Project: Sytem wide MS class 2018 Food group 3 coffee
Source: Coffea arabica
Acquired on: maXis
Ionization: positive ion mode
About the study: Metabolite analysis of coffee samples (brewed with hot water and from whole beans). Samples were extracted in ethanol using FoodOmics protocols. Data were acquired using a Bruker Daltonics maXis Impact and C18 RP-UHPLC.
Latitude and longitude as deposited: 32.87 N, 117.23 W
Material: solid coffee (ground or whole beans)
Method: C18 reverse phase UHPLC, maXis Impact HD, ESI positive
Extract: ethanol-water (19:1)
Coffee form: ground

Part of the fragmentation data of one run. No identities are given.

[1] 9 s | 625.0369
'622.029','100'|'623.032','18'|'540.006','11'|'558.017','5'|'477.990','5'|'475.993','3'

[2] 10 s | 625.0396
'622.029','100'|'623.032','19'|'540.005','12'|'477.990','5'|'558.016','4'|'475.994','4'

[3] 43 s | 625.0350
'622.029','100'|'623.031','18'|'540.005','11'|'477.990','5'|'558.016','4'

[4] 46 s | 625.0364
'622.029','100'|'623.032','18'|'540.006','12'|'477.990','5'|'558.017','4'

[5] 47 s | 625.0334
'622.029','100'|'623.033','18'|'540.005','11'|'477.990','4'|'558.015','4'

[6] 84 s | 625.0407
'622.029','100'|'623.032','18'|'540.005','10'|'477.989','5'|'558.015','4'

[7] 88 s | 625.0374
'622.029','100'|'623.031','18'|'540.005','12'|'477.989','5'|'558.017','4'|'475.993','3'

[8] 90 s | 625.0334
'622.029','100'|'623.032','18'|'540.006','11'|'477.988','4'|'558.017','4'

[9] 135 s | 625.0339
'622.029','100'|'623.031','18'|'540.006','11'|'477.988','4'|'558.016','4'

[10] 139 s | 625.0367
'622.029','100'|'623.032','18'|'540.006','12'|'477.989','5'|'558.017','4'|'475.993','3'

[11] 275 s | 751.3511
'751.350','100'|'622.022','3'

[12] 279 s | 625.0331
'622.029','100'|'623.032','18'|'540.006','10'|'477.989','5'|'558.017','4'

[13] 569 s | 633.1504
'633.150','100'

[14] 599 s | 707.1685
'707.167','100'|'446.713','3'

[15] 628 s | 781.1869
'781.188','100'

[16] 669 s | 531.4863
'531.485','100'|'158.961','11'|'195.970','8'|'90.976','6'|'226.950','6'|'368.947','5'
'235.966','5'|'529.395','3'|'295.900','3'

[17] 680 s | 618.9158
'540.006','100'|'477.990','33'|'558.015','29'|'317.875','23'|'475.975','22'|'455.988','19'
'393.970','18'|'216.924','17'|'413.975','17'|'415.968','15'

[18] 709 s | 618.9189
'615.580','100'|'616.578','64'|'540.003','26'|'477.989','24'|'558.012','18'|'415.966','11'
'237.978','10'|'413.980','9'|'331.953','9'|'393.963','8'

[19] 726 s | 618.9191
'615.580','100'|'616.587','89'|'540.003','76'|'455.983','30'|'477.993','26'|'558.020','25'
'415.973','16'|'475.995','15'|'413.976','14'|'152.963','12'

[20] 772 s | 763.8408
'763.838','100'|'317.877','12'|'748.522','9'|'748.838','8'|'226.951','8'|'368.949','7'
'761.584','6'|'541.932','5'

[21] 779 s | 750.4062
'709.380','100'|'710.382','61'|'711.378','57'|'712.382','22'|'317.879','12'|'295.894','12'
'713.378','10'|'226.948','8'|'476.930','6'|'237.977','6'

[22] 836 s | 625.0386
'622.029','100'|'623.032','18'|'540.006','12'|'477.990','5'|'558.016','4'|'475.994','3'

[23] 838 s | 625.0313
'622.029','100'|'623.031','17'|'540.006','11'|'558.016','4'|'477.989','4'
